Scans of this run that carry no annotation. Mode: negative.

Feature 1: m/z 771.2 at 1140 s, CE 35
609.1;100 610.1;23 301.0;3 463.0;2

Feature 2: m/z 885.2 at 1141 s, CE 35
838.8;100 771.1;22 306.1;6 772.2;5 773.1;3 837.0;3 862.3;2 860.7;2 849.8;2 706.2;2 579.1;2 829.6;2 461.1;2 798.3;1 823.2;1 794.1;1 867.5;1 821.8;1 830.7;1 531.0;1 499.3;1 866.1;1

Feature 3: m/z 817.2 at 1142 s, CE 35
771.0;100 433.0;7 795.1;7 594.9;6 608.1;4 607.1;4 461.0;3 609.1;3 595.9;2 769.8;2 693.8;2 462.3;2 796.3;1 778.1;1 592.1;1 653.0;1 696.9;1

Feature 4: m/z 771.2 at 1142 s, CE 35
609.0;100 610.1;24 301.0;3 463.0;2

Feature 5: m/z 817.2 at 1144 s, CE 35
771.0;100 769.4;13 608.2;12 595.0;8 596.0;7 432.9;7 795.2;6 796.2;5 594.4;5 607.0;4 461.2;3 771.8;3 655.1;3 271.0;2 462.1;2 751.6;2 434.0;2 703.9;2 712.3;1 613.1;1 687.1;1 533.1;1

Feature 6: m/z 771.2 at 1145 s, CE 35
609.1;100 610.0;26 301.0;3 463.0;2

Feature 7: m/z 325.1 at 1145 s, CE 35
163.0;100 164.0;6 118.9;6 145.0;2 187.1;1

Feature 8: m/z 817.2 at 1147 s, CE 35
771.1;100 433.0;26 769.7;20 595.0;19 608.1;10 461.0;9 596.2;8 796.0;7 793.1;7 609.1;7 798.0;7 607.2;6 434.0;5 797.1;5 770.5;5 535.0;4 666.2;4 490.0;4 384.7;4 594.1;4 680.7;4 491.2;4

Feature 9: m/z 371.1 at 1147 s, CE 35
325.0;100 163.0;7 209.0;5 286.9;4 283.1;1 325.9;1

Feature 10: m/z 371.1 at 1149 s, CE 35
325.0;100 163.0;7 209.1;6 287.0;2 325.9;2 283.1;1

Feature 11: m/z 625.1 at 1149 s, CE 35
463.1;100 300.9;22 464.0;22 462.0;13 505.0;4 302.0;4 577.8;2 343.2;2 578.8;1 577.0;1 506.2;1

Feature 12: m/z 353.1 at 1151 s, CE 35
191.0;100 173.0;14 178.9;11 192.0;7 180.1;1 174.1;1 135.1;1

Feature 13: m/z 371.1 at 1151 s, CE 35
325.0;100 209.1;9 163.0;8 326.1;2 286.9;2

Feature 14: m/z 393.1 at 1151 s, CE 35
347.0;100 347.9;16 184.9;11 325.0;1 163.1;1 179.0;1

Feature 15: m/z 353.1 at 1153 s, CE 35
191.0;100 173.0;14 178.9;12 192.0;7 135.1;1 249.1;1 180.0;1

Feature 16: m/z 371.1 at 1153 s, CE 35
324.9;100 209.0;10 163.0;8 326.0;1 210.1;1 189.3;1 286.8;1

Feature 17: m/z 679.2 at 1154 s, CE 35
353.0;100 632.9;4 351.2;4 632.0;3 610.9;1 635.0;1 191.1;1

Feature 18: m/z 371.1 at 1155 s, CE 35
324.9;100 209.0;12 163.0;9 286.8;2 210.1;1 190.1;1

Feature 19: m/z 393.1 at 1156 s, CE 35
346.9;100 348.0;14 185.0;11 163.1;1 325.1;1

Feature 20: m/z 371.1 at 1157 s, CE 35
325.0;100 209.0;14 163.0;8 210.0;2 189.1;1 326.1;1

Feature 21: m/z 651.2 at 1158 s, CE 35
325.0;100 599.3;17 600.4;6 604.6;2 601.3;2 582.8;2 567.0;1 613.8;1 605.9;1 326.1;1

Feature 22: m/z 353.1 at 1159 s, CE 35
191.0;100 173.0;10 179.0;9 192.0;7 249.0;2 134.9;1 180.1;1 174.0;1

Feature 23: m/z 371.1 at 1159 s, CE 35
325.0;100 209.0;19 162.9;9 190.1;2 210.0;2 189.0;2 326.0;2

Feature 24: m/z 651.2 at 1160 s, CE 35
325.0;100 599.4;18 600.4;4 601.4;2 605.0;2 488.7;2 326.1;2 603.9;1 567.0;1 594.0;1

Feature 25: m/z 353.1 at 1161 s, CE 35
191.0;100 172.9;11 179.0;10 192.1;7 249.1;2 135.0;1

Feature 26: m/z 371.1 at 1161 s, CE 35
324.9;100 209.0;22 163.0;8 190.0;5 189.0;3 286.9;3 325.9;3 210.0;1 194.0;1

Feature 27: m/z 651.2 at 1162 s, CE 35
325.1;100 599.3;30 600.4;12 567.1;4 601.4;3 604.7;3 605.3;3 326.1;3 603.7;2 593.9;2 489.0;2 376.1;2 582.9;2 605.9;1 567.9;1 561.9;1 514.3;1 574.0;1 515.3;1 341.1;1 529.0;1

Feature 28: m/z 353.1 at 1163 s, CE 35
191.0;100 179.1;9 173.0;8 192.1;8 249.1;3 267.1;2 135.0;1

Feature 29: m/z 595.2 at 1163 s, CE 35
355.1;100 475.0;100 385.0;81 375.0;38 505.0;34 415.0;27 476.0;24 577.1;23 457.0;20 356.1;19 487.1;18 386.0;17 578.2;9 416.1;6 376.0;6 506.1;6 458.1;5 488.1;5 433.1;5 559.1;4 351.1;3 534.9;3

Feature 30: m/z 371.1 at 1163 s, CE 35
325.0;100 209.0;24 163.0;10 190.0;9 189.1;5 326.0;2 286.9;2 283.0;2 191.0;1

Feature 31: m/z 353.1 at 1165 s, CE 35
191.0;100 178.9;8 173.0;8 192.0;7 249.0;3 266.9;2 135.1;1 333.2;1

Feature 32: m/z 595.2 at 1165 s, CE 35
355.1;100 475.0;99 385.0;82 505.0;31 457.1;24 415.1;24 476.0;22 375.0;21 577.1;19 386.0;18 356.1;18 487.0;15 506.1;6 578.2;6 416.1;5 458.2;5 376.0;4 433.1;4 488.0;4 559.1;4 367.2;4 351.2;4

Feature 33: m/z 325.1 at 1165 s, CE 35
163.0;100 118.9;6 164.0;5 145.0;3 186.9;2

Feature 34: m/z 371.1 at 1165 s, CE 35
325.0;100 209.0;33 190.0;15 189.1;12 163.0;7 286.9;7 326.0;4 210.0;3 191.0;3 283.0;3 180.1;1 146.1;1 233.9;1 326.8;1 303.7;1 179.0;1 314.9;1

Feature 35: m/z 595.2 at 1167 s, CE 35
475.0;100 355.0;98 385.0;77 505.0;29 415.1;24 476.1;24 457.1;23 375.1;20 356.0;19 386.0;18 487.0;14 577.0;14 506.1;9 416.2;6 458.1;6 578.1;5 488.1;5 351.2;4 559.2;3 367.1;3 376.1;3 397.2;3

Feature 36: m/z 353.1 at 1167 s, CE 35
190.9;100 179.0;9 173.0;7 191.9;7 249.0;4 267.1;3 333.0;2 135.0;1

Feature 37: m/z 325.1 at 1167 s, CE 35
162.9;100 119.1;6 164.0;5 145.0;5 187.0;4 266.9;1 265.1;1 205.1;1

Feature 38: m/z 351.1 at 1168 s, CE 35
249.0;100 267.0;78 292.8;45 333.0;32 112.9;27 306.0;21 231.0;16 250.1;12 215.0;11 175.0;11 209.0;11 268.0;9 291.9;7 291.0;6 101.0;5 293.9;5 205.0;5 283.0;4 334.0;4 306.9;4 193.0;3 305.0;3

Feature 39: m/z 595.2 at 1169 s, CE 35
355.1;100 475.0;97 385.1;77 505.1;31 415.1;30 476.0;22 577.1;22 356.0;20 457.0;19 386.1;17 487.1;17 375.0;17 506.1;11 458.0;5 416.2;5 578.1;5 488.2;4 559.2;3 376.1;3 367.1;3 397.1;3 535.0;3

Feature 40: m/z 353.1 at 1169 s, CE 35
191.0;100 192.1;8 179.0;7 172.9;6 249.0;4 267.0;2 333.0;2 135.1;1

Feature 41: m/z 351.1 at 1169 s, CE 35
248.9;100 267.1;71 293.0;38 333.0;27 113.0;23 231.1;14 306.0;12 250.0;10 209.1;8 174.9;8 268.1;7 292.0;6 101.0;6 205.1;6 215.1;6 283.0;5 223.0;5 291.2;5 334.0;5 295.0;5 294.1;4 305.0;4

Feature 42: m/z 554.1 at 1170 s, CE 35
433.0;100 434.1;15 271.0;14 506.9;2 272.1;2 419.0;1 508.0;1 508.9;1

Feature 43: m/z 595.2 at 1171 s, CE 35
475.0;100 355.1;98 385.0;81 505.1;35 415.0;23 476.1;22 356.0;19 457.1;19 487.0;18 577.1;18 386.1;17 375.1;15 506.2;11 488.1;6 578.1;5 416.0;5 559.2;5 457.9;5 397.2;3 367.2;3 376.2;3 439.1;3

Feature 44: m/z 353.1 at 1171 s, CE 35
191.0;100 192.0;8 179.0;6 249.0;5 173.0;5 267.1;3 333.1;1 113.0;1

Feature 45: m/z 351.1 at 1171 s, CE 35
249.0;100 267.0;79 333.1;35 292.9;35 113.0;26 231.0;21 306.1;13 175.0;10 209.0;9 250.1;9 268.0;8 291.1;8 215.2;6 205.0;6 307.1;5 291.9;5 223.1;5 101.1;5 293.9;4 305.1;4 334.0;4 177.0;3

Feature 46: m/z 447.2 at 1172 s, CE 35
401.0;100 402.0;21

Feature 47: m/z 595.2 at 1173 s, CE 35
475.0;100 355.0;98 385.1;72 505.0;34 415.0;28 457.1;24 375.1;21 356.2;19 577.0;19 476.1;17 386.1;14 486.9;13 506.1;9 351.0;7 578.1;6 416.1;6 458.1;5 535.0;3 488.0;3 376.0;3 433.1;3 439.1;2

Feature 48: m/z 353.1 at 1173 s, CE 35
191.0;100 192.0;8 179.0;7 249.1;6 267.1;5 173.1;5 333.0;2 113.0;1 250.1;1 135.0;1 231.1;1

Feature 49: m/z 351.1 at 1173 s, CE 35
249.0;100 267.0;89 292.9;37 333.0;35 113.0;29 231.0;16 306.0;12 209.0;10 250.1;9 268.0;7 101.0;7 215.1;7 291.0;7 175.0;7 334.0;7 291.9;5 205.0;5 223.0;5 306.9;4 305.1;4 283.0;3 293.9;3

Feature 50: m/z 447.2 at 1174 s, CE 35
401.0;100 402.1;17

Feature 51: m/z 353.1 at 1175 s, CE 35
191.0;100 249.1;6 192.1;6 267.1;6 179.0;5 173.0;3 333.0;2 113.0;2

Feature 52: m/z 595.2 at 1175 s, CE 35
355.0;100 475.0;94 385.1;84 505.1;43 375.0;38 415.0;27 476.0;22 457.1;22 577.1;21 356.1;20 386.2;18 487.0;15 351.1;13 506.2;9 285.1;7 416.0;7 376.0;5 578.1;5 559.2;4 458.2;4 488.0;4 535.0;3

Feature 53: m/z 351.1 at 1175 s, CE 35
249.0;100 267.0;84 333.0;40 292.8;27 113.0;26 231.0;17 306.1;10 250.2;9 268.1;7 174.9;6 205.1;6 209.0;6 291.0;6 291.9;5 215.0;5 295.0;5 101.0;5 334.0;4 223.2;4 293.9;4 170.8;3 153.0;3

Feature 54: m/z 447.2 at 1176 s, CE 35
401.0;100 402.0;21

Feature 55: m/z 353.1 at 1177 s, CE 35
191.0;100 192.1;8 249.0;7 267.1;5 178.9;5 173.1;3 333.0;3 113.0;2

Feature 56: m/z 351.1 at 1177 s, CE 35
249.0;100 267.0;73 333.0;27 292.9;24 113.0;20 231.0;14 306.1;13 209.1;10 250.0;9 174.9;8 268.1;8 294.9;6 101.1;6 215.0;5 205.1;5 292.0;5 334.1;4 223.1;3 290.9;3 156.9;3 293.9;2 307.0;2

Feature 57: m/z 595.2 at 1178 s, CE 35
355.0;100 475.0;88 385.0;85 375.0;83 505.0;33 285.0;25 351.1;25 415.1;24 476.1;22 457.0;20 356.0;18 577.1;18 386.0;17 376.1;16 487.1;16 433.0;9 534.9;8 458.0;7 416.1;6 506.1;6 578.1;5 373.0;5

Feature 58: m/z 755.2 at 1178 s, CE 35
593.1;100 594.1;22 353.1;1

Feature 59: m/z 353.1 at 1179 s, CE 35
191.0;100 192.1;7 249.0;6 267.1;5 179.0;5 173.0;2 333.1;2 113.0;1 250.1;1

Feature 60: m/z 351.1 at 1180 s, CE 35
249.1;100 267.1;85 333.1;40 292.9;39 112.9;27 231.0;23 306.0;16 175.0;10 294.9;9 208.9;8 268.0;8 250.2;8 215.1;7 101.0;6 293.8;6 291.0;5 334.2;5 223.0;4 205.0;4 322.9;3 291.8;3 152.8;3

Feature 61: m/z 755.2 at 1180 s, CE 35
593.1;100 594.0;20

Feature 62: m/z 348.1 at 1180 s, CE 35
207.0;100 304.0;94 290.9;22 305.1;8 207.9;5 279.0;3 320.9;1 291.9;1

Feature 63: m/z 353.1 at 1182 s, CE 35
191.0;100 192.0;7 179.0;5 249.0;4 267.1;3 173.1;3 333.0;2 112.9;1
